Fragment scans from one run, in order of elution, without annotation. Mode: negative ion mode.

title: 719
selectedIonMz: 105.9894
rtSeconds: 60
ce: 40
Mz: [59.9964, 78.9590, 105.9891, 81.0050]
relInt: [1.00, 0.65, 0.10, 0.07]

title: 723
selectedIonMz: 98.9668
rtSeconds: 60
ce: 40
Mz: [50.7959, 61.0229, 91.3165, 72.9666, 58.0436]
relInt: [1.00, 1.00, 0.99, 0.97, 0.90]

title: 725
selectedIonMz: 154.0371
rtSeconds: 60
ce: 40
Mz: [127.0261, 85.0044, 154.0378, 143.1551, 66.0098]
relInt: [1.00, 0.69, 0.27, 0.08, 0.08]

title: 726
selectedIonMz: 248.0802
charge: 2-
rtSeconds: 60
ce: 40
Mz: [248.0804, 184.0018, 184.5043, 79.9576, 61.3208, 167.4549, 222.6090, 222.2073]
relInt: [1.00, 0.94, 0.13, 0.10, 0.06, 0.05, 0.05, 0.05]

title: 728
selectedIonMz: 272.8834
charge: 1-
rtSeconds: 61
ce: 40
Mz: [116.9286, 272.8836, 61.9883, 236.8624, 254.8729, 99.9259]
relInt: [1.00, 0.31, 0.05, 0.03, 0.03, 0.01]

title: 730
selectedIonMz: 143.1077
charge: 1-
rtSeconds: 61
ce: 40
Mz: [99.9258, 59.2366, 106.3229, 103.7774, 78.4302, 68.4983]
relInt: [1.00, 0.23, 0.22, 0.22, 0.22, 0.19]

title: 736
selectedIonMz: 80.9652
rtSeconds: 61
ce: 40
Mz: [80.9652, 78.9592]
relInt: [1.00, 0.04]

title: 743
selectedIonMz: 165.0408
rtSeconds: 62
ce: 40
Mz: [149.0096, 121.0295, 165.0409, 74.9906, 147.8924, 91.0217, 54.9471]
relInt: [1.00, 0.48, 0.17, 0.12, 0.09, 0.05, 0.04]

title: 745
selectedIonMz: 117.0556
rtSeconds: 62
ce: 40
Mz: [99.9258, 68.0564]
relInt: [1.00, 0.02]

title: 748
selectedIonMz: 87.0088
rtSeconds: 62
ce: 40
Mz: [78.9589, 63.8221]
relInt: [1.00, 0.64]

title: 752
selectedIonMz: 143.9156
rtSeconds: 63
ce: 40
Mz: [99.9260, 97.4893, 126.7553, 59.2591, 72.5614, 92.2788]
relInt: [1.00, 0.19, 0.18, 0.18, 0.17, 0.16]

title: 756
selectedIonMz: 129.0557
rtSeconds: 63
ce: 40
Mz: [80.4979, 62.7617, 63.1808, 126.0212]
relInt: [1.00, 0.99, 0.91, 0.78]

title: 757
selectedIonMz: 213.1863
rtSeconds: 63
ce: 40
Mz: [197.9921, 213.1863]
relInt: [1.00, 0.52]

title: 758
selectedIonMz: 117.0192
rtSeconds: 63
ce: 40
Mz: [99.9258]
relInt: [1.00]

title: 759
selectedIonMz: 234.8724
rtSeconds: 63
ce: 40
Mz: [220.1470, 234.8722, 190.8489, 205.1239, 177.0919, 208.8598, 216.8620, 156.8943, 178.0998, 99.9253, 134.8941, 199.8509, 131.0647, 127.0391, 99.9182]
relInt: [1.00, 0.36, 0.30, 0.10, 0.06, 0.06, 0.05, 0.05, 0.04, 0.03, 0.03, 0.02, 0.02, 0.02, 0.02]

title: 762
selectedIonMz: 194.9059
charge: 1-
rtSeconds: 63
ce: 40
Mz: [177.8953, 181.0017, 135.0088, 178.9032, 117.9289, 153.0195, 160.8929, 116.9287, 125.0240, 107.0139, 105.8606]
relInt: [1.00, 0.70, 0.21, 0.16, 0.09, 0.07, 0.07, 0.06, 0.05, 0.04, 0.02]

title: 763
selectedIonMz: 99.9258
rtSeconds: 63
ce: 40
Mz: [99.9258, 66.8246, 96.7890, 88.6784, 62.5630, 53.4305]
relInt: [1.00, 0.04, 0.03, 0.03, 0.03, 0.03]

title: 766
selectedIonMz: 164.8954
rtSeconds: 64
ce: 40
Mz: [164.8956, 149.0096, 121.0295, 74.9907, 147.8924, 93.0345, 93.0006, 136.0532, 91.0219]
relInt: [1.00, 0.74, 0.35, 0.07, 0.05, 0.04, 0.04, 0.04, 0.03]

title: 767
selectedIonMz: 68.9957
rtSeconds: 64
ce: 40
Mz: [68.9957, 62.3991]
relInt: [1.00, 0.06]

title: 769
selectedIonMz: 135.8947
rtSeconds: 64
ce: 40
Mz: [109.9421, 135.8950]
relInt: [1.00, 0.25]

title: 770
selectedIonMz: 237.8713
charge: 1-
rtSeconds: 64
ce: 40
Mz: [237.8716, 159.8940, 116.9288, 219.8616, 194.9057, 194.1191, 194.1370, 91.0276, 141.1051]
relInt: [1.00, 0.16, 0.15, 0.14, 0.12, 0.10, 0.08, 0.04, 0.04]

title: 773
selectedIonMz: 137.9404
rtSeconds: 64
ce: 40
Mz: [108.0216, 111.9374, 137.9404, 81.0645, 75.0579]
relInt: [1.00, 0.30, 0.15, 0.04, 0.03]

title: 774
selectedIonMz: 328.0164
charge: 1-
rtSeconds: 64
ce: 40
Mz: [116.9285, 166.0543, 99.9260, 105.0539, 58.0717]
relInt: [1.00, 0.12, 0.04, 0.03, 0.03]

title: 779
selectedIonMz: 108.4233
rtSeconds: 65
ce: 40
Mz: [100.9258, 99.9259, 50.1615, 105.0779, 51.4823]
relInt: [1.00, 0.72, 0.53, 0.34, 0.32]

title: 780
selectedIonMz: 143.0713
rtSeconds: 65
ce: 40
Mz: [99.9260, 54.1267, 85.6719]
relInt: [1.00, 0.84, 0.72]

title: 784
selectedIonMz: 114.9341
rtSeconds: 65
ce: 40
Mz: [114.9341, 97.9314, 55.0294, 57.9476]
relInt: [1.00, 0.30, 0.01, 0.01]

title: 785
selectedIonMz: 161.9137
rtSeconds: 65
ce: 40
Mz: [115.9207, 161.9137, 61.9883, 144.8909, 99.9258]
relInt: [1.00, 0.16, 0.03, 0.01, 0.01]

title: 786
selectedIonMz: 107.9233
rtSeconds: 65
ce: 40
Mz: [99.9258, 77.9860, 61.4411, 53.4377]
relInt: [1.00, 0.06, 0.05, 0.05]

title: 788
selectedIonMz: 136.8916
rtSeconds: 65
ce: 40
Mz: [136.8918, 65.0013, 117.0165, 99.9259, 93.0346, 108.0099]
relInt: [1.00, 0.08, 0.05, 0.04, 0.03, 0.03]

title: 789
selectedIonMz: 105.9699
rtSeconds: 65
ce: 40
Mz: [59.9964, 78.9591, 92.5097, 78.8025]
relInt: [1.00, 0.71, 0.10, 0.09]

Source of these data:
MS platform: Thermo Q Exactive HF-X Orbitrap
This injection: run type: pooled QC; method: negative ion data-dependent MS/MS; material: Blood (serum); chromatography: HILIC; SeQuant ZIC- pHILIC (150 x 2.1mm,5um)
Data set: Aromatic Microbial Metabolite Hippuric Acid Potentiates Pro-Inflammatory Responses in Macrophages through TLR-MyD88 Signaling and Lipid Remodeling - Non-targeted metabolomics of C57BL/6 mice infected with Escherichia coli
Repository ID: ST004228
